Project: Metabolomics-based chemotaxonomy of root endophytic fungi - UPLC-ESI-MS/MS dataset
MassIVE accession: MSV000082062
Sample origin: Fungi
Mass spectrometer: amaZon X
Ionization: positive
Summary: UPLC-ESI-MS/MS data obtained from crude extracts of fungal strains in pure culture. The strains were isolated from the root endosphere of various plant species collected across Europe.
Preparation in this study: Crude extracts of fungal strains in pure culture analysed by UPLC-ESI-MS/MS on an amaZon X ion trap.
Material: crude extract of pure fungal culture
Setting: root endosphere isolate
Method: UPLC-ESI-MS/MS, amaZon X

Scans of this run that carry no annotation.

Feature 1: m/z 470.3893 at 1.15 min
strong (>30%): 453.028 441.025 423.028
medium (5-30%): 454.013 451.883 442.017 434.954 433.955 425.004 423.983

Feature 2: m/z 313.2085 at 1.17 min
strong (>30%): 298.971 296.316 295.246 294.994 293.161 267.137 225.178 187.178 159.056 147.032

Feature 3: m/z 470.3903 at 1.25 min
strong (>30%): 453.003 451.928 442.043 440.988 435.028 424.004
medium (5-30%): 450.946 434.026 424.956 423.006

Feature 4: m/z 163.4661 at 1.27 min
strong (>30%): 145.022

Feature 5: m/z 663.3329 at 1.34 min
strong (>30%): 607.455 607.255 551.301 495.225
medium (5-30%): 644.391 608.282 603.012 599.956 552.317 496.231

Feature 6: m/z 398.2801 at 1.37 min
strong (>30%): 381.994 379.169 378.299 373.452 352.945 335.030 310.102 271.152 253.216 157.082

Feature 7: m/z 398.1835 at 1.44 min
strong (>30%): 382.050 381.029 380.297 379.112 363.298 311.079 310.057 273.087 253.236 145.135

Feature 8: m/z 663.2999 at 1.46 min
strong (>30%): 607.322 552.224 551.281
medium (5-30%): 652.835 616.124 615.856 608.290 599.553 496.189 495.201

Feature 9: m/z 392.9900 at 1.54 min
strong (>30%): 376.208 375.156 335.078 279.047 269.188 268.184 267.104 251.184 149.022
medium (5-30%): 373.452

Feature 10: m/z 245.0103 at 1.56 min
strong (>30%): 228.076 227.105 226.071 225.035 217.088 201.074 199.061 170.998 143.147 120.117

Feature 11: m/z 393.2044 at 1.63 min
strong (>30%): 380.812 376.194 375.219 269.130 268.122 267.098
medium (5-30%): 377.092 335.219 335.019 148.975

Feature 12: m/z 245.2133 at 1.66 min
strong (>30%): 227.116 226.005 215.153 199.052 185.101 165.207
medium (5-30%): 229.205 225.099 217.007 119.997
